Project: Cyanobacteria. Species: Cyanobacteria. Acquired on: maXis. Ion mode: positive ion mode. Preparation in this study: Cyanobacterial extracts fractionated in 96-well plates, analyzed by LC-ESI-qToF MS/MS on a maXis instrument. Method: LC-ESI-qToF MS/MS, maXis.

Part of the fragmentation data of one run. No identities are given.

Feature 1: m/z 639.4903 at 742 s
158.962 : 9680
283.263 : 5318
295.205 : 5637
311.290 : 7977
337.238 : 8191
362.930 : 7235
367.136 : 5214
440.967 : 6170
569.311 : 9999
570.305 : 5214
586.309 : 5318
636.486 : 7554
636.547 : 5318
637.551 : 6488

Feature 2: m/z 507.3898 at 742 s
155.063 : 2787
156.077 : 2847
240.272 : 3272
353.902 : 3090
417.243 : 3150
437.236 : 8965
441.309 : 4606
461.376 : 2969
469.325 : 2787
471.281 : 3150
504.292 : 3150
504.342 : 2847
504.515 : 3695
505.514 : 9999

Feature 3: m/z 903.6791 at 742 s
114.084 : 983
148.953 : 1310
158.965 : 2196
226.953 : 9999
283.260 : 1041
294.943 : 1175
362.932 : 2408
430.912 : 3969
467.528 : 1002
498.897 : 1445
547.259 : 1349
566.886 : 1599
606.276 : 1445
702.863 : 983

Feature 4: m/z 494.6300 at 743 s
135.002 : 789
158.968 : 1355
226.953 : 9999
295.137 : 858
336.805 : 841
354.903 : 1012
357.156 : 910
362.920 : 1441
430.947 : 1047
455.319 : 2951
456.323 : 1218
491.250 : 1064
491.294 : 1030
492.318 : 1167

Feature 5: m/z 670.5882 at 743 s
158.962 : 2553
226.953 : 2016
265.963 : 1909
334.130 : 3549
362.925 : 2635
401.935 : 1639
430.906 : 3198
446.252 : 5350
498.898 : 2124
558.379 : 9999
559.381 : 2903
667.402 : 4756
668.406 : 4676
668.619 : 3414

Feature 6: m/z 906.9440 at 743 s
147.186 : 1049
158.965 : 2159
226.952 : 9999
294.942 : 1799
362.926 : 3073
498.899 : 1559
634.878 : 1139
635.880 : 1229
702.869 : 2069
706.623 : 1034
770.848 : 2578
838.843 : 1019
903.565 : 2279
904.565 : 2114

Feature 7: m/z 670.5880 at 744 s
158.964 : 2168
226.953 : 3940
294.937 : 1822
311.300 : 2560
334.126 : 2289
362.928 : 2511
430.917 : 2610
446.253 : 8541
447.250 : 2758
558.379 : 9999
559.375 : 5341
560.383 : 1847
667.404 : 5098
668.405 : 3200

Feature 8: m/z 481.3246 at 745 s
152.990 : 1982
188.103 : 1936
229.120 : 1844
241.038 : 1844
243.948 : 1844
276.963 : 1797
293.175 : 2027
342.265 : 1797
409.163 : 2627
441.296 : 9999
442.297 : 3272
479.247 : 2948
479.289 : 3042
479.779 : 3272

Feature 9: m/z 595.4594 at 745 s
199.063 : 9809
226.950 : 6411
282.322 : 8019
311.186 : 9149
362.927 : 9051
388.881 : 5375
405.937 : 5091
441.361 : 5000
493.563 : 7731
525.282 : 9999
529.376 : 6320
529.815 : 5091
553.451 : 5375
592.400 : 6411

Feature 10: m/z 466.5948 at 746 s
214.255 : 1772
226.951 : 2013
242.284 : 2462
243.943 : 2282
265.966 : 6246
358.767 : 1592
397.078 : 1412
427.292 : 3214
431.918 : 1351
463.274 : 3393
463.779 : 9999
463.888 : 1592
464.277 : 2672
464.443 : 1531

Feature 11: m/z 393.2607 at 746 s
153.052 : 5696
158.961 : 9999
204.062 : 6456
204.088 : 5190
226.954 : 8733
257.964 : 5190
322.903 : 5569
362.296 : 7340
390.295 : 5569
391.181 : 5696
391.211 : 7467
391.274 : 5314
391.305 : 8224
391.332 : 6329

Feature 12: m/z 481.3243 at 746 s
107.967 : 2986
149.131 : 3052
166.084 : 3961
175.951 : 3117
189.094 : 2923
209.038 : 2858
371.163 : 2986
378.382 : 2923
399.023 : 3052
441.298 : 9999
442.310 : 4481
478.320 : 2792
479.255 : 4414
479.399 : 3247

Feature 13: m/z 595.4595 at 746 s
120.989 : 3618
199.062 : 6311
226.953 : 5672
230.108 : 3901
311.189 : 9999
362.930 : 4254
423.313 : 7802
525.284 : 5036
526.287 : 6311
553.446 : 6451
554.456 : 6664
592.419 : 3688
593.391 : 6597
593.452 : 4254

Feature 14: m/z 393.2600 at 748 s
150.126 : 5800
158.961 : 4814
198.179 : 6049
207.138 : 4444
226.953 : 9999
227.010 : 7159
275.118 : 7651
308.046 : 5679
315.201 : 4690
331.165 : 5060
363.167 : 4444
390.235 : 4320
391.187 : 4690
391.269 : 6049

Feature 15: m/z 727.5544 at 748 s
147.002 : 2500
147.082 : 2500
173.078 : 5357
192.124 : 2544
226.950 : 9999
349.271 : 2322
387.249 : 2947
575.430 : 3215
595.492 : 2857
685.435 : 5939
686.436 : 6562
687.443 : 2857
703.431 : 2544
725.429 : 2679

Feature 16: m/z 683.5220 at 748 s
125.061 : 5207
158.961 : 6247
226.953 : 6141
254.251 : 5414
265.960 : 5828
430.916 : 9999
447.899 : 5414
481.272 : 5308
521.599 : 6040
551.293 : 6560
613.327 : 8227
614.335 : 8535
681.547 : 5308
683.532 : 5520

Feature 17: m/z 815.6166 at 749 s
135.111 : 4963
150.127 : 9999
226.951 : 3800
251.170 : 4032
256.123 : 3722
273.111 : 3567
274.118 : 3955
299.170 : 4032
325.062 : 4265
407.223 : 5273
430.915 : 4653
447.905 : 3567
670.491 : 4498
813.481 : 4420

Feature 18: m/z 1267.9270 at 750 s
430.908 : 546
454.969 : 679
592.833 : 692
651.889 : 519
703.409 : 626
898.805 : 532
1198.812 : 586
1199.316 : 599
1199.771 : 9999
1200.080 : 785
1200.777 : 8949
1201.015 : 599
1201.769 : 5883
1202.782 : 2051

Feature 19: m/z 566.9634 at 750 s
158.964 : 6884
203.917 : 3117
226.950 : 7529
268.292 : 3000
282.317 : 3117
284.302 : 3471
294.929 : 3410
296.985 : 3235
362.927 : 6703
362.984 : 3352
430.918 : 9999
563.376 : 2824
564.609 : 3176
565.291 : 5351
